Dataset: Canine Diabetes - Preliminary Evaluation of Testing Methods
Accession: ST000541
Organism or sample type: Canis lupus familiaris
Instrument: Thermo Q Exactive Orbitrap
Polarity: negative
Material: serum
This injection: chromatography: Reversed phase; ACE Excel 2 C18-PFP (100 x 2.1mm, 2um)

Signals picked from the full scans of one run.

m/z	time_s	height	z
594.5371	42	9.9e4	-
83.0245	42	9.3e4	-
618.5500	42	6.4e5	-
620.5468	42	6.1e5	-
576.5657	42	6.0e5	-
448.6678	42	5.9e5	-
578.5631	42	5.4e5	-
460.6481	42	5.3e5	-
678.5044	42	4.8e5	-
798.4143	42	4.7e5	-
676.5082	42	4.4e5	-
574.5677	42	4.4e5	-
458.6510	42	4.2e5	-
556.5967	42	4.2e5	-
616.5531	42	4.1e5	-
810.3920	42	4.1e5	-
566.5825	42	3.8e5	-
649.5251	42	3.8e5	1
462.6455	42	3.7e5	-
812.3922	42	3.6e5	-
580.5604	42	3.5e5	-
516.6093	42	3.3e5	-
808.3954	42	3.2e5	-
814.3918	42	3.0e5	-
790.4287	42	3.0e5	-
694.4779	42	2.6e5	-
800.4092	42	2.5e5	-
674.5122	42	2.3e5	-
634.5232	42	2.2e5	-
738.4624	42	2.2e5	-
74.0241	42	2.1e5	-
627.5339	42	2.0e5	-
636.5207	42	1.8e5	-
568.5800	42	1.7e5	-
510.6204	42	1.7e5	-
514.6136	42	1.3e5	-
854.3762	42	1.2e5	-
146.9467	43	6.9e5	-
226.8161	43	6.8e5	-
342.7334	43	6.5e5	-
274.7920	43	6.2e5	-
136.8775	43	6.0e5	-
498.6378	43	5.7e5	-
344.7307	43	5.1e5	-
518.6073	43	4.9e5	-
400.6921	43	4.8e5	-
390.7090	43	4.5e5	-
100.0037	43	4.3e5	-
622.5448	43	4.2e5	-
680.5021	43	3.9e5	-
402.6893	43	3.8e5	-
589.6736	43	3.8e5	-
228.8133	43	3.8e5	-
520.6045	43	3.7e5	-
132.8677	43	3.0e5	-
593.6672	43	3.0e5	-
340.7367	43	2.8e5	-
404.6861	43	2.8e5	-
508.6225	43	2.6e5	-
346.7275	43	2.6e5	-
883.4587	43	2.6e5	-
647.6314	43	2.5e5	-
190.0383	43	2.5e5	-
522.6005	43	2.3e5	-
134.8654	43	2.2e5	-
398.6948	43	2.2e5	-
885.4564	43	2.0e5	-
456.6538	43	1.9e5	-
651.6250	43	1.8e5	-
709.5819	43	1.8e5	-
475.7528	43	6.6e5	-
494.8108	43	6.2e5	-
434.8543	43	5.3e5	-
224.8189	43	5.2e5	-
533.7117	43	4.7e5	-
531.7133	43	4.5e5	-
176.0098	43	4.4e5	-
332.7508	43	4.3e5	-
591.6703	43	4.3e5	-
552.7691	43	4.0e5	-
471.7593	43	3.6e5	-
492.8139	43	3.4e5	-
140.8726	43	2.9e5	-
612.7254	43	2.8e5	-
477.7502	43	2.7e5	-
272.9917	43	2.6e5	-
274.9888	43	2.5e5	-
419.7916	43	2.5e5	-
504.8371	43	2.4e5	-
498.8048	43	2.3e5	-
535.7086	43	2.2e5	-
269.9796	43	2.2e5	-
525.8912	43	2.0e5	-
425.8264	43	2.0e5	-
371.8153	43	1.8e5	-
196.8340	43	1.6e5	-
423.8297	43	1.0e5	-
166.8603	43	7.1e5	-
378.8932	43	5.8e5	-
249.9534	43	5.8e5	-
438.8492	43	5.3e5	-
496.8079	43	5.3e5	-
376.8969	43	4.6e5	-
322.9319	43	4.1e5	-
264.9728	43	4.0e5	-
148.9436	43	3.7e5	-
307.9125	43	3.6e5	-
444.8809	43	3.6e5	-
446.8790	43	3.4e5	-
148.0616	43	3.2e5	-
146.9935	43	3.2e5	-
554.7653	43	3.0e5	-
286.0595	43	2.4e5	-
373.8131	43	2.3e5	-
231.0636	43	2.2e5	-
361.8330	43	2.1e5	-
334.9440	43	2.0e5	-
564.7859	43	1.9e5	-
254.0437	43	1.8e5	-
137.9157	43	1.8e5	-
365.8708	43	1.0e5	-
367.8675	43	1.0e5	-
332.9470	43	6.4e5	-
328.9640	43	5.9e5	-
157.0140	43	5.7e5	-
330.9488	43	5.5e5	-
350.0162	43	4.5e5	-
386.9224	43	4.4e5	-
197.9397	43	3.4e5	-
125.0065	43	2.9e5	-
170.8549	43	2.8e5	-
289.0212	43	2.7e5	-
388.9196	43	2.7e5	-
309.9094	43	2.7e5	-
380.8900	43	2.6e5	-
231.0093	43	2.5e5	-
250.9934	43	2.3e5	-
170.9940	43	1.2e5	-
229.0123	43	6.9e5	-
243.9182	43	5.6e5	-
292.0590	43	5.5e5	-
211.0789	43	4.5e5	-
283.0010	43	4.3e5	-
182.9502	43	4.2e5	-
341.0160	43	3.8e5	-
338.9635	43	3.6e5	-
233.0241	43	2.7e5	-
105.0190	43	1.1e5	-
173.0094	43	7.0e5	-
231.0265	43	6.9e5	-
71.0129	43	5.3e5	-
189.0038	43	5.3e5	-
249.0213	43	4.1e5	-
157.0085	43	2.8e5	-
343.0141	43	2.7e5	-
185.9591	43	2.4e5	-
357.1034	43	2.2e5	-
186.9884	43	1.1e5	-
285.0545	44	4.6e5	-
219.0145	44	4.4e5	-
207.0149	44	4.2e5	-
130.9985	44	3.7e5	-
393.0812	44	2.9e5	-
126.0114	44	2.8e5	-
115.0036	44	6.5e5	-
147.0298	44	6.1e5	-
161.0091	44	6.0e5	-
99.0084	44	4.8e5	-
127.0036	44	3.0e5	-
217.1122	44	6.5e5	-
205.0520	44	4.8e5	-
216.6931	44	3.7e5	-
146.0590	44	3.6e5	-
160.0380	44	3.1e5	-
258.0430	44	2.5e5	-
184.9473	44	1.4e5	-
365.0898	44	6.0e5	-
132.0302	44	4.6e5	-
183.0070	44	4.4e5	-
237.0252	44	4.2e5	-
150.0228	44	4.1e5	-
245.0429	44	3.8e5	-
100.0163	44	3.3e5	-
147.0661	44	2.9e5	-
205.0352	44	2.7e5	-
230.9838	44	2.7e5	-
326.1290	44	2.2e5	-
185.0037	44	8.9e4	-
167.9974	44	5.5e5	-
547.1692	44	4.3e5	-
162.0407	44	2.8e5	-
261.0369	44	2.6e5	-
196.0146	44	1.7e5	-
380.0884	44	9.5e4	-
128.9831	44	9.0e4	-
82.9536	45	5.5e5	-
381.0849	45	4.7e5	-
240.0331	45	4.5e5	-
140.0023	45	3.5e5	-
141.0194	45	2.7e5	-
409.0802	45	2.6e5	-
84.9507	45	2.3e5	-
382.1039	45	2.1e5	-
111.0085	45	1.9e5	-
205.0001	45	1.8e5	-
555.1543	45	6.0e5	1
196.0550	45	5.6e5	-
251.0407	45	4.9e5	-
128.0354	45	3.7e5	-
305.0545	45	3.3e5	-
379.0687	45	3.0e5	-
410.0993	45	2.7e5	-
352.0935	45	2.7e5	-
118.0271	45	2.1e5	-
275.0217	45	6.3e5	-
267.0356	45	4.1e5	-
554.1591	45	3.0e5	-
313.0416	45	2.7e5	-
306.1000	45	2.3e5	-
352.0278	45	1.8e5	-
465.0871	45	1.4e5	-
136.0075	45	5.7e5	-
457.1015	45	3.7e5	-
187.0376	45	3.0e5	-
403.0818	45	2.4e5	-
125.9907	45	2.1e5	-
293.0317	45	2.0e5	-
347.0784	45	1.7e5	-
205.0834	45	3.7e5	-
168.9812	45	2.6e5	-
262.0733	45	2.4e5	-
263.0198	45	2.0e5	-
226.0645	45	1.6e5	-
321.0441	45	1.5e5	-
178.8153	45	1.5e5	-
321.0272	45	1.2e5	-
156.8953	46	4.9e5	-
177.0021	46	4.8e5	-
114.9842	46	2.9e5	-
288.0525	46	2.4e5	-
350.0304	46	2.3e5	-
126.9222	46	2.2e5	-
176.0054	46	2.0e5	-
350.0772	46	1.3e5	-
511.1293	46	1.3e5	-
157.0271	46	1.2e5	-
354.0935	46	1.1e5	-
204.9795	46	6.4e5	-
297.0735	46	4.9e5	-
187.0190	46	2.8e5	-
170.9968	46	2.3e5	-
247.0259	46	2.2e5	-
275.0921	46	2.2e5	-
321.0627	46	2.1e5	-
225.9863	46	2.1e5	-
94.9804	46	2.1e5	-
252.0659	46	1.9e5	-
146.8668	46	1.8e5	-
299.0702	46	1.7e5	-
152.9863	46	1.7e5	-
265.0736	46	1.6e5	-
337.0583	46	1.3e5	-
256.0595	46	4.3e5	-
307.0472	46	2.9e5	-
79.9565	46	2.1e5	-
339.0736	46	1.9e5	-
307.1150	46	1.6e5	-
84.0087	46	1.5e5	-
117.0364	46	1.5e5	-
203.9833	46	1.2e5	-
337.0941	46	1.1e5	-
140.9664	46	1.0e5	-
343.0891	46	9.2e4	-
293.0688	46	5.6e5	-
166.0345	46	4.7e5	-
309.0638	46	4.1e5	-
234.0660	46	2.9e5	-
206.0017	46	2.6e5	-
171.0412	46	2.3e5	-
144.8695	46	1.8e5	-
157.0619	46	1.6e5	-
281.9531	46	1.1e5	-
279.9553	46	1.1e5	-
258.0847	46	9.9e4	-
155.0021	46	9.6e4	-
414.2107	46	8.7e4	-
162.0093	46	8.3e4	-
202.0123	46	6.6e5	-
179.0197	46	6.4e5	-
254.0142	46	3.6e5	-
175.0851	46	2.8e5	-
216.9537	46	2.6e5	-
166.0180	46	2.6e5	-
172.0729	46	2.4e5	-
394.1159	46	1.9e5	-
223.9947	46	1.6e5	-
143.0463	46	1.5e5	-
244.0267	46	1.5e5	-
270.0553	46	1.4e5	-
221.9509	46	1.3e5	-
280.0308	46	1.2e5	-
283.9675	46	1.0e5	-
187.1200	46	1.0e5	-
304.0473	46	9.7e4	-
300.0870	46	9.1e4	-
349.9612	46	9.0e4	-
90.0273	46	8.5e4	-
290.0057	46	6.1e5	-
221.9973	46	5.0e5	-
350.0902	46	4.8e5	1
346.0907	46	2.6e5	-
287.9912	46	1.9e5	-
349.0940	46	1.5e5	-
74.0241	46	1.4e5	-
154.0202	46	1.3e5	-
248.0213	46	1.2e5	-
167.0127	46	1.1e5	-
347.9637	46	1.0e5	-
256.0127	47	3.8e5	-
429.1245	47	1.7e5	-
285.9937	47	1.6e5	-
306.9680	47	1.5e5	-
227.0224	47	1.2e5	-
116.0352	47	9.9e4	-
201.8020	47	6.2e5	-
194.9854	47	6.2e5	-
116.0465	47	5.1e5	-
377.0852	47	3.6e5	-
196.8425	47	3.1e5	-
349.1837	47	3.0e5	1
198.8398	47	2.1e5	-
262.9425	47	1.5e5	-
332.1076	47	1.3e5	-
310.1256	47	1.3e5	-
212.0233	47	1.0e5	-
332.0655	47	9.5e4	-
283.9881	47	9.2e4	-
78.9854	47	8.7e4	-
264.0835	47	6.7e5	-
342.1035	47	5.5e5	1
71.0131	47	4.2e5	-
286.0657	47	4.0e5	-
154.9189	47	3.0e5	-
136.8773	47	2.1e5	-
218.0780	47	1.9e5	-
371.1655	47	1.5e5	-
344.0240	47	1.5e5	-
333.9788	47	1.5e5	-
313.0229	47	1.2e5	-
250.9468	47	1.2e5	-
293.0488	47	1.1e5	-
294.0373	47	1.1e5	-
269.0630	47	1.1e5	-
158.8467	47	1.0e5	-
271.0671	47	5.9e5	1
164.8360	47	4.9e5	-
247.0069	47	4.5e5	-
333.0592	47	3.7e5	-
90.9919	47	3.3e5	-
196.0285	47	2.4e5	-
204.9052	47	1.5e5	-
335.0569	47	1.3e5	-
237.0840	47	1.3e5	-
260.1252	47	1.2e5	-
121.0505	47	1.2e5	-
118.9519	47	1.2e5	-
236.9680	47	1.2e5	-
379.0830	47	1.1e5	-
190.8962	47	1.0e5	-
344.0755	47	1.0e5	-
258.9235	47	9.7e4	-
206.9023	47	9.7e4	-
224.8035	47	9.1e4	-
266.9811	47	5.2e5	-
193.8156	47	2.5e5	-
253.0490	47	1.9e5	-
154.9281	47	1.1e5	-
366.0570	47	1.1e5	-
238.9607	47	1.0e5	-
134.0126	47	8.6e4	-
225.0253	48	6.4e5	1
102.0557	48	2.1e5	-
74.9613	48	1.7e5	-
368.0517	48	1.1e5	-
296.0619	48	6.5e5	1
188.0315	48	3.0e5	-
156.0294	48	1.5e5	-
121.9440	48	1.5e5	-
247.0316	48	6.6e5	-
173.9653	48	1.6e5	-
112.0153	48	1.5e5	-
155.0214	48	1.3e5	-
250.9717	48	1.0e5	-
485.1296	48	9.0e4	-
272.9538	48	8.4e4	-
158.0336	48	6.8e5	-
119.9471	48	3.7e5	-
209.9609	48	2.7e5	-
79.9565	48	1.7e5	-
256.0242	48	1.4e5	-
